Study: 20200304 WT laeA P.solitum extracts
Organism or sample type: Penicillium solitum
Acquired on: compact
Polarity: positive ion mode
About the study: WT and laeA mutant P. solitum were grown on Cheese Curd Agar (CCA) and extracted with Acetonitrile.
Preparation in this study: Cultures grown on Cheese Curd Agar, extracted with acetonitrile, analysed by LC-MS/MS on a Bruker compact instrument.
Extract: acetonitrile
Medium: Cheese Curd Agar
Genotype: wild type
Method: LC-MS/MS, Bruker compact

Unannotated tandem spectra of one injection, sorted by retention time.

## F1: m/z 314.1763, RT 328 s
116.071 : 1000 | 302.147 : 626 | 155.080 : 456 | 120.081 : 437 | 127.086 : 354 | 183.147 : 336 | 217.137 : 199 | 225.035 : 193 | 188.150 : 163 | 240.176 : 158 | 269.159 : 136 | 284.142 : 135 | 245.135 : 125 | 252.139 : 118 | 211.141 : 114 | 274.159 : 107 | 188.088 : 103 | 303.144 : 95 | 178.080 : 92 | 225.095 : 87 | 159.980 : 84 | 230.896 : 79 | 231.115 : 75 | 245.859 : 75 | 156.080 : 74 | 220.876 : 73 | 225.074 : 73 | 250.798 : 69 | 179.016 : 67 | 199.117 : 67 | 241.164 : 67 | 259.116 : 67 | 103.055 : 66 | 266.010 : 66 | 269.208 : 66 | 224.063 : 63

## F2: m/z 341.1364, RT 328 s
213.065 : 1000 | 116.071 : 354 | 270.111 : 177 | 279.113 : 154 | 224.079 : 129 | 120.078 : 105 | 261.103 : 85 | 222.070 : 72 | 96.963 : 67 | 337.103 : 64 | 188.161 : 62 | 97.062 : 58 | 230.022 : 58 | 223.084 : 57 | 213.114 : 56 | 219.075 : 56 | 212.076 : 55 | 184.057 : 54 | 190.036 : 54 | 191.878 : 53 | 205.068 : 53 | 212.175 : 52 | 261.047 : 51 | 278.110 : 50 | 98.096 : 49 | 289.865 : 49 | 279.339 : 48 | 294.061 : 48 | 324.941 : 48

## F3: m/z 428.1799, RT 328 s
120.081 : 1000 | 106.050 : 270 | 116.070 : 153 | 226.156 : 150 | 203.127 : 149 | 102.055 : 144 | 217.080 : 126 | 136.073 : 120 | 244.132 : 117 | 303.171 : 111 | 185.120 : 105 | 227.094 : 82 | 279.178 : 81 | 353.206 : 80 | 403.116 : 74 | 121.085 : 71 | 171.075 : 70 | 373.242 : 67 | 245.132 : 63 | 353.709 : 61 | 354.224 : 60 | 399.490 : 60 | 402.109 : 59 | 326.167 : 58 | 407.153 : 58 | 407.925 : 55 | 317.157 : 54 | 347.866 : 54 | 185.170 : 53 | 303.199 : 53 | 377.885 : 53 | 126.054 : 52 | 245.112 : 51 | 389.150 : 51 | 419.942 : 51 | 251.093 : 50

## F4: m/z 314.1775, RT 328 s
116.071 : 1000 | 120.082 : 885 | 155.080 : 812 | 302.153 : 501 | 183.149 : 439 | 245.126 : 285 | 217.129 : 252 | 284.138 : 246 | 127.086 : 207 | 240.173 : 204 | 188.148 : 188 | 117.072 : 145 | 284.756 : 132 | 164.989 : 121 | 103.055 : 120 | 121.082 : 114 | 146.021 : 114 | 299.065 : 113 | 218.139 : 110 | 215.099 : 101 | 224.181 : 95 | 225.040 : 95 | 185.074 : 94 | 225.108 : 94 | 246.122 : 94 | 225.058 : 93 | 215.081 : 88 | 233.113 : 88 | 150.962 : 84 | 216.120 : 81 | 115.091 : 80 | 282.985 : 80 | 98.054 : 78 | 250.195 : 77 | 267.024 : 77 | 311.777 : 76

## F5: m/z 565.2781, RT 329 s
132.101 : 1000 | 340.132 : 925 | 243.135 : 903 | 102.056 : 902 | 425.229 : 568 | 243.107 : 554 | 101.072 : 549 | 453.212 : 543 | 371.181 : 470 | 510.232 : 431 | 379.697 : 395 | 528.241 : 369 | 258.106 : 355 | 209.091 : 343 | 217.138 : 314 | 372.161 : 310 | 226.085 : 298 | 435.214 : 295 | 372.194 : 257 | 371.682 : 216 | 380.194 : 213 | 261.148 : 212 | 370.703 : 206 | 340.167 : 202 | 362.173 : 193 | 327.139 : 192 | 197.129 : 188 | 516.230 : 183 | 241.080 : 180 | 399.199 : 179 | 211.146 : 176 | 129.098 : 175 | 471.235 : 173 | 382.190 : 165 | 341.133 : 160 | 355.140 : 155

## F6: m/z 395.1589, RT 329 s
389.136 : 1000 | 102.057 : 374 | 390.135 : 365 | 375.147 : 320 | 318.115 : 316 | 132.103 : 269 | 181.097 : 242 | 380.136 : 215 | 341.141 : 205 | 340.133 : 197 | 335.126 : 160 | 388.669 : 157 | 104.055 : 153 | 209.094 : 150 | 325.125 : 150 | 334.131 : 150 | 332.857 : 146 | 229.100 : 141 | 340.677 : 132 | 326.950 : 130 | 243.136 : 119 | 130.056 : 115 | 375.228 : 112 | 321.671 : 109 | 284.025 : 106 | 289.108 : 106

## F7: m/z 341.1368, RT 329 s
213.065 : 1000 | 270.116 : 300 | 116.070 : 298 | 131.932 : 183 | 224.079 : 170 | 205.078 : 150 | 120.079 : 140 | 278.118 : 135 | 214.064 : 128 | 222.071 : 117 | 270.150 : 117 | 211.077 : 113 | 226.076 : 105 | 201.128 : 102 | 247.086 : 92 | 261.101 : 87 | 213.113 : 86 | 271.110 : 82 | 286.128 : 81 | 230.887 : 80 | 179.076 : 78 | 228.100 : 72 | 338.096 : 72 | 284.103 : 71 | 245.124 : 70 | 231.109 : 68 | 217.134 : 67 | 215.870 : 64 | 219.076 : 64 | 288.102 : 64 | 335.102 : 62 | 311.133 : 61 | 323.165 : 60

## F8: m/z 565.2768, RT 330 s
132.101 : 1000 | 243.135 : 803 | 340.130 : 700 | 102.055 : 439 | 528.258 : 306 | 453.207 : 280 | 371.190 : 278 | 104.055 : 251 | 101.071 : 226 | 425.219 : 221 | 355.133 : 213 | 379.693 : 195 | 217.134 : 194 | 132.077 : 191 | 372.149 : 185 | 261.140 : 184 | 209.090 : 170 | 258.106 : 164 | 399.198 : 161 | 426.215 : 159 | 483.243 : 159 | 358.141 : 154 | 120.086 : 149 | 511.227 : 146 | 510.270 : 140 | 400.211 : 140 | 327.142 : 131 | 244.135 : 126 | 510.246 : 125 | 453.277 : 121 | 341.132 : 120 | 563.274 : 120 | 389.211 : 117 | 197.124 : 116 | 494.181 : 116 | 245.127 : 111

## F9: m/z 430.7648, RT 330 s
120.080 : 1000 | 244.130 : 473 | 211.145 : 211 | 121.085 : 192 | 226.152 : 159 | 129.102 : 149 | 136.073 : 149 | 245.136 : 147 | 308.190 : 134 | 147.073 : 129 | 169.132 : 120 | 197.126 : 106 | 106.051 : 102 | 421.277 : 100 | 102.054 : 98 | 217.079 : 98 | 279.176 : 97 | 308.216 : 93 | 217.128 : 83 | 422.297 : 77 | 407.272 : 73 | 389.229 : 72 | 405.260 : 70 | 116.074 : 67 | 101.073 : 62 | 309.194 : 62 | 371.214 : 62 | 171.078 : 61 | 170.141 : 57 | 205.119 : 57 | 352.711 : 57 | 390.216 : 56 | 336.662 : 53 | 115.086 : 52 | 428.695 : 50 | 227.100 : 50

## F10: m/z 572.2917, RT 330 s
570.576 : 1000 | 120.081 : 872 | 106.048 : 719 | 341.180 : 659 | 244.131 : 490 | 565.562 : 346 | 425.146 : 343 | 317.175 : 326 | 564.892 : 326 | 416.133 : 324 | 217.083 : 307 | 351.191 : 287 | 564.560 : 266 | 431.230 : 259 | 342.197 : 253 | 342.165 : 252 | 555.891 : 230 | 498.547 : 224 | 431.737 : 221 | 536.280 : 221 | 565.229 : 217 | 570.331 : 214 | 399.724 : 206 | 565.911 : 206 | 535.555 : 205 | 366.699 : 189 | 555.576 : 180 | 569.916 : 179 | 507.759 : 176 | 559.279 : 176 | 489.667 : 163 | 352.714 : 162 | 539.293 : 159 | 503.277 : 158 | 570.643 : 151 | 328.672 : 150

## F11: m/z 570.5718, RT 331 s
570.579 : 1000 | 341.185 : 924 | 120.080 : 639 | 425.139 : 601 | 244.127 : 517 | 106.049 : 482 | 564.908 : 472 | 342.177 : 415 | 565.242 : 415 | 351.188 : 390 | 245.123 : 323 | 217.083 : 304 | 565.579 : 295 | 425.183 : 241 | 328.184 : 236 | 399.716 : 227 | 337.689 : 212 | 337.208 : 206 | 564.589 : 204 | 217.134 : 197 | 328.695 : 193 | 550.232 : 189 | 104.054 : 184 | 213.129 : 182 | 559.220 : 179 | 432.236 : 176 | 498.778 : 174 | 516.559 : 170 | 304.102 : 165 | 555.564 : 162 | 450.732 : 160 | 357.702 : 157 | 458.703 : 157 | 317.175 : 152 | 416.120 : 144 | 552.426 : 144

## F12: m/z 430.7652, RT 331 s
120.081 : 1000 | 244.130 : 545 | 147.074 : 224 | 211.142 : 190 | 227.104 : 186 | 226.153 : 184 | 106.051 : 160 | 101.071 : 149 | 308.201 : 137 | 102.057 : 125 | 183.146 : 122 | 116.071 : 119 | 361.224 : 114 | 405.244 : 102 | 308.231 : 98 | 245.128 : 96 | 121.082 : 95 | 217.140 : 92 | 130.055 : 89 | 169.132 : 83 | 407.266 : 74 | 129.098 : 67 | 421.278 : 64 | 98.061 : 60 | 199.089 : 60 | 171.091 : 58 | 407.305 : 58 | 279.192 : 57 | 189.131 : 56 | 126.083 : 55 | 350.675 : 54 | 367.689 : 53 | 405.292 : 52 | 327.978 : 51 | 373.218 : 51 | 172.064 : 49

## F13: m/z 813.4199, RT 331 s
247.129 : 1000 | 643.329 : 748 | 397.206 : 525 | 284.126 : 477 | 633.811 : 333 | 634.332 : 254 | 360.204 : 219 | 644.341 : 210 | 496.297 : 183 | 245.129 : 164 | 690.364 : 133 | 645.354 : 124 | 497.281 : 120 | 683.636 : 120 | 690.878 : 120 | 361.234 : 113 | 492.269 : 108 | 739.909 : 106 | 644.467 : 103 | 248.129 : 97 | 249.124 : 97 | 155.083 : 95 | 651.947 : 95 | 643.425 : 93 | 213.156 : 92 | 213.119 : 86 | 398.251 : 86 | 676.860 : 82 | 369.200 : 79 | 640.081 : 79 | 676.358 : 78 | 699.826 : 78 | 810.098 : 72 | 635.331 : 71 | 664.370 : 71 | 716.972 : 71

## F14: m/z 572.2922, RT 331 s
341.181 : 1000 | 351.191 : 765 | 244.124 : 672 | 425.143 : 618 | 120.081 : 613 | 570.581 : 585 | 245.126 : 421 | 342.182 : 387 | 570.323 : 352 | 564.899 : 348 | 565.267 : 336 | 565.228 : 300 | 217.084 : 290 | 526.269 : 288 | 564.562 : 268 | 106.047 : 259 | 565.564 : 259 | 431.739 : 225 | 213.121 : 224 | 441.769 : 224 | 556.232 : 217 | 507.252 : 213 | 385.702 : 212 | 400.213 : 198 | 558.887 : 188 | 102.060 : 181 | 317.169 : 181 | 548.800 : 179 | 492.226 : 176 | 211.143 : 172 | 564.623 : 172 | 367.203 : 167 | 458.189 : 155 | 218.145 : 154 | 360.192 : 154 | 263.149 : 152

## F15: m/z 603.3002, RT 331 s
116.070 : 1000 | 227.103 : 418 | 245.127 : 338 | 229.102 : 311 | 545.267 : 218 | 217.131 : 209 | 201.106 : 207 | 104.052 : 189 | 479.753 : 157 | 531.282 : 141 | 376.172 : 128 | 376.187 : 128 | 537.285 : 128 | 467.264 : 125 | 480.254 : 121 | 431.718 : 98 | 474.223 : 93 | 545.760 : 93 | 415.722 : 91 | 341.191 : 87 | 377.170 : 86 | 489.247 : 85 | 423.264 : 83 | 484.785 : 83 | 496.237 : 82 | 326.173 : 81 | 480.803 : 81 | 338.189 : 80 | 531.454 : 80 | 96.048 : 79 | 431.254 : 77 | 300.190 : 73 | 353.864 : 73 | 407.322 : 72 | 545.118 : 71 | 466.741 : 70

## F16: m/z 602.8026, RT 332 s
116.071 : 1000 | 227.104 : 362 | 245.120 : 266 | 120.080 : 203 | 104.054 : 180 | 531.275 : 172 | 545.261 : 172 | 531.769 : 166 | 537.773 : 152 | 102.055 : 141 | 229.105 : 141 | 537.297 : 132 | 479.739 : 128 | 545.285 : 122 | 376.162 : 116 | 545.776 : 109 | 602.794 : 107 | 228.107 : 103 | 213.124 : 102 | 211.141 : 97 | 465.758 : 92 | 130.049 : 88 | 304.114 : 86 | 424.204 : 83 | 594.297 : 82 | 352.707 : 79 | 129.122 : 78 | 481.256 : 78 | 117.070 : 77 | 169.130 : 77 | 368.165 : 74 | 385.700 : 73 | 489.244 : 73 | 536.308 : 73 | 480.792 : 72 | 328.168 : 71

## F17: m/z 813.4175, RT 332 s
247.127 : 1000 | 643.339 : 945 | 284.122 : 488 | 496.271 : 466 | 397.206 : 382 | 633.819 : 330 | 285.124 : 289 | 644.332 : 284 | 496.306 : 227 | 369.225 : 224 | 690.876 : 222 | 492.253 : 220 | 690.368 : 182 | 398.205 : 172 | 342.202 : 166 | 148.062 : 158 | 213.166 : 147 | 360.206 : 146 | 634.347 : 145 | 213.124 : 141 | 625.323 : 132 | 634.821 : 120 | 441.255 : 115 | 397.254 : 109 | 492.759 : 109 | 635.334 : 109 | 433.728 : 107 | 682.355 : 105 | 370.207 : 103 | 690.422 : 103 | 301.152 : 100 | 248.130 : 97 | 147.068 : 96 | 497.295 : 95 | 630.220 : 93 | 642.368 : 93

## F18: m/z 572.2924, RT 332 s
341.184 : 1000 | 244.126 : 543 | 351.186 : 305 | 120.080 : 268 | 245.127 : 261 | 213.125 : 221 | 342.189 : 216 | 385.709 : 174 | 183.154 : 173 | 570.564 : 169 | 399.714 : 161 | 317.168 : 130 | 570.628 : 130 | 434.221 : 127 | 116.071 : 126 | 106.050 : 116 | 337.693 : 114 | 400.708 : 111 | 211.137 : 109 | 226.119 : 104 | 508.268 : 101 | 551.213 : 99 | 328.211 : 97 | 570.323 : 97 | 458.245 : 96 | 498.758 : 96 | 526.268 : 96 | 534.895 : 96 | 328.180 : 95 | 457.239 : 95 | 567.367 : 95 | 147.074 : 94 | 272.138 : 94 | 548.302 : 94 | 337.192 : 92 | 528.700 : 91

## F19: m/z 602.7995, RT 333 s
116.069 : 1000 | 227.101 : 452 | 245.129 : 214 | 545.776 : 145 | 117.072 : 142 | 376.158 : 135 | 545.271 : 116 | 229.101 : 115 | 376.195 : 114 | 217.129 : 111 | 169.130 : 105 | 104.050 : 104 | 480.258 : 104 | 588.294 : 101 | 120.078 : 99 | 545.830 : 98 | 441.223 : 96 | 441.267 : 93 | 431.221 : 92 | 531.271 : 88 | 417.238 : 86 | 229.151 : 82 | 246.121 : 81 | 245.194 : 80 | 537.326 : 79 | 104.065 : 77 | 573.231 : 77 | 101.069 : 76 | 428.233 : 74 | 498.726 : 72 | 568.048 : 72 | 466.752 : 71 | 466.807 : 71 | 430.839 : 70 | 423.226 : 69 | 471.742 : 68

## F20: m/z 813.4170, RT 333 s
643.330 : 1000 | 247.128 : 914 | 284.123 : 877 | 397.208 : 784 | 644.326 : 471 | 633.812 : 437 | 634.328 : 380 | 690.362 : 342 | 496.272 : 330 | 369.213 : 294 | 492.268 : 287 | 442.722 : 278 | 246.143 : 260 | 582.725 : 253 | 644.387 : 248 | 740.388 : 237 | 148.081 : 212 | 285.128 : 212 | 360.207 : 212 | 148.054 : 207 | 690.846 : 200 | 690.880 : 185 | 497.268 : 178 | 623.384 : 175 | 631.896 : 175 | 266.207 : 171 | 213.164 : 166 | 742.401 : 166 | 243.125 : 164 | 416.027 : 162 | 625.376 : 159 | 740.874 : 159 | 468.282 : 155 | 370.207 : 153 | 659.321 : 153 | 647.476 : 150

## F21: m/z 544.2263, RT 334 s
488.745 : 1000 | 211.144 : 464 | 183.148 : 442 | 489.246 : 412 | 197.133 : 252 | 169.137 : 230 | 106.049 : 189 | 205.098 : 167 | 440.220 : 166 | 425.145 : 163 | 488.805 : 152 | 478.767 : 146 | 440.725 : 139 | 489.736 : 136 | 120.080 : 133 | 263.133 : 133 | 441.226 : 120 | 511.549 : 118 | 422.226 : 111 | 217.077 : 107 | 505.526 : 105 | 511.897 : 105 | 541.230 : 102 | 170.137 : 101 | 213.121 : 96 | 326.156 : 96 | 489.777 : 96 | 518.247 : 94 | 148.061 : 92 | 129.099 : 91 | 511.211 : 90 | 116.074 : 87 | 342.194 : 85 | 498.947 : 85 | 505.925 : 85 | 217.136 : 83

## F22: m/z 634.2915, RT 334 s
216.100 : 1000 | 234.106 : 667 | 376.187 : 660 | 304.118 : 625 | 407.264 : 611 | 106.049 : 550 | 101.071 : 525 | 520.344 : 397 | 102.054 : 341 | 553.266 : 306 | 522.324 : 300 | 408.328 : 295 | 408.265 : 281 | 229.152 : 279 | 379.271 : 279 | 129.062 : 265 | 476.223 : 265 | 244.131 : 257 | 628.276 : 255 | 521.609 : 252 | 213.132 : 228 | 520.376 : 220 | 120.080 : 214 | 530.792 : 212 | 543.127 : 206 | 554.269 : 206 | 153.063 : 204 | 305.122 : 201 | 392.163 : 201 | 486.723 : 198 | 421.295 : 196 | 217.089 : 190 | 532.069 : 190 | 522.360 : 188 | 321.163 : 185 | 516.844 : 185

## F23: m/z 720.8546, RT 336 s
580.256 : 1000 | 720.852 : 667 | 213.121 : 629 | 231.097 : 465 | 217.083 : 392 | 603.813 : 350 | 235.090 : 338 | 336.144 : 312 | 479.752 : 312 | 318.133 : 257 | 328.168 : 253 | 581.258 : 249 | 245.130 : 229 | 711.839 : 201 | 553.290 : 197 | 536.294 : 194 | 595.322 : 187 | 659.344 : 185 | 217.137 : 182 | 346.179 : 176 | 326.176 : 174 | 581.318 : 174 | 373.223 : 173 | 580.307 : 172 | 604.307 : 167 | 668.336 : 163 | 120.079 : 150 | 121.087 : 149 | 668.852 : 142 | 217.159 : 140 | 530.277 : 140 | 218.085 : 138 | 336.197 : 130 | 562.244 : 130 | 350.164 : 121 | 537.299 : 121

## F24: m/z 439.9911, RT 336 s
120.082 : 1000 | 301.191 : 311 | 240.138 : 268 | 279.169 : 261 | 116.072 : 228 | 389.205 : 198 | 129.107 : 155 | 217.132 : 149 | 357.699 : 146 | 211.149 : 135 | 385.207 : 133 | 245.133 : 129 | 304.118 : 120 | 106.049 : 119 | 104.054 : 118 | 118.084 : 118 | 136.078 : 114 | 226.171 : 110 | 181.130 : 108 | 303.150 : 107 | 390.178 : 106 | 217.159 : 103 | 175.075 : 101 | 394.121 : 101 | 169.137 : 100 | 355.196 : 100 | 308.689 : 98 | 422.450 : 96 | 273.079 : 94 | 378.096 : 91 | 102.056 : 89 | 258.145 : 87 | 386.210 : 84 | 213.139 : 83 | 268.101 : 83 | 368.173 : 81

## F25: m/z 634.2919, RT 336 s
407.270 : 1000 | 106.051 : 709 | 216.098 : 688 | 217.089 : 479 | 234.105 : 437 | 553.783 : 420 | 376.184 : 408 | 304.113 : 380 | 521.585 : 371 | 407.313 : 364 | 520.353 : 343 | 522.312 : 338 | 550.257 : 319 | 478.557 : 293 | 425.267 : 263 | 229.153 : 253 | 523.310 : 251 | 421.293 : 246 | 341.188 : 244 | 211.151 : 232 | 553.265 : 228 | 346.173 : 225 | 556.252 : 225 | 632.029 : 223 | 102.055 : 218 | 130.049 : 216 | 516.963 : 204 | 521.340 : 202 | 323.197 : 200 | 577.939 : 200 | 534.974 : 195 | 544.251 : 190 | 321.138 : 185 | 308.201 : 183 | 622.631 : 183 | 231.098 : 181

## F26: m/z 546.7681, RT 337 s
188.071 : 1000 | 205.095 : 953 | 120.082 : 390 | 211.144 : 360 | 106.051 : 354 | 217.079 : 310 | 183.149 : 284 | 381.244 : 277 | 129.103 : 277 | 388.184 : 272 | 433.246 : 257 | 389.182 : 254 | 282.174 : 238 | 102.056 : 216 | 511.253 : 209 | 488.758 : 207 | 415.230 : 206 | 101.070 : 196 | 226.152 : 195 | 159.093 : 190 | 511.759 : 180 | 189.075 : 158 | 240.131 : 145 | 353.256 : 138 | 486.227 : 135 | 339.662 : 132 | 489.259 : 129 | 206.105 : 120 | 318.178 : 116 | 425.152 : 112 | 169.135 : 108 | 268.159 : 105 | 245.135 : 104 | 374.181 : 104 | 416.127 : 102 | 379.188 : 98

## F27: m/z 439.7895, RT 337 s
120.080 : 1000 | 301.189 : 331 | 389.203 : 270 | 240.135 : 268 | 129.099 : 267 | 102.054 : 229 | 385.219 : 197 | 116.069 : 195 | 301.219 : 178 | 279.188 : 166 | 136.072 : 165 | 170.047 : 153 | 216.092 : 149 | 256.088 : 145 | 428.844 : 137 | 390.192 : 132 | 182.131 : 129 | 403.135 : 126 | 374.652 : 124 | 226.145 : 123 | 104.059 : 118 | 181.101 : 115 | 386.936 : 115 | 106.051 : 113 | 230.117 : 113 | 286.122 : 113 | 169.129 : 110 | 317.125 : 110 | 306.066 : 107 | 380.124 : 107 | 423.168 : 107 | 366.204 : 105 | 396.824 : 103 | 437.976 : 103 | 436.153 : 100 | 129.120 : 99

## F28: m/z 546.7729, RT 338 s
205.100 : 1000 | 188.069 : 952 | 120.082 : 931 | 317.144 : 626 | 433.244 : 621 | 129.105 : 485 | 381.246 : 480 | 268.180 : 451 | 102.055 : 445 | 106.050 : 440 | 211.142 : 427 | 318.183 : 389 | 415.233 : 387 | 489.248 : 357 | 511.759 : 352 | 282.173 : 349 | 488.749 : 347 | 169.131 : 325 | 511.262 : 309 | 304.119 : 293 | 226.160 : 291 | 136.074 : 288 | 217.083 : 280 | 181.093 : 264 | 545.257 : 264 | 388.182 : 253 | 486.236 : 253 | 374.194 : 251 | 394.114 : 248 | 403.129 : 243 | 233.134 : 240 | 417.158 : 240 | 498.893 : 235 | 183.144 : 232 | 502.256 : 229 | 458.224 : 224

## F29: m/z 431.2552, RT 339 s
245.114 : 1000 | 308.198 : 358 | 244.129 : 300 | 211.143 : 251 | 183.149 : 226 | 421.275 : 153 | 407.266 : 116 | 246.121 : 103 | 197.124 : 91 | 147.077 : 85 | 405.257 : 83 | 422.289 : 78 | 166.087 : 72 | 227.106 : 63 | 309.194 : 62 | 212.146 : 52 | 120.077 : 51 | 407.308 : 50 | 393.296 : 45 | 247.129 : 44 | 379.275 : 44 | 314.858 : 40 | 415.306 : 40 | 169.133 : 40 | 184.161 : 40 | 369.115 : 38 | 406.249 : 35 | 408.125 : 34 | 341.833 : 32 | 412.164 : 32 | 310.206 : 32 | 280.133 : 31 | 404.208 : 30 | 349.309 : 29 | 409.282 : 29 | 361.387 : 28

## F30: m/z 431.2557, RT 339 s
245.113 : 1000 | 308.200 : 286 | 211.141 : 202 | 246.118 : 155 | 244.136 : 151 | 421.276 : 126 | 309.201 : 81 | 227.102 : 75 | 183.148 : 74 | 212.149 : 62 | 393.300 : 61 | 126.058 : 55 | 405.242 : 55 | 407.270 : 52 | 169.134 : 52 | 167.124 : 42 | 166.083 : 39 | 197.132 : 38 | 422.281 : 37 | 408.275 : 36 | 405.314 : 34 | 98.063 : 33 | 184.156 : 32 | 406.260 : 32 | 147.072 : 31 | 280.209 : 29 | 120.080 : 29 | 429.187 : 27 | 221.080 : 26 | 260.176 : 26 | 379.274 : 26 | 266.199 : 24 | 406.134 : 22 | 405.483 : 22 | 116.070 : 22 | 423.282 : 22
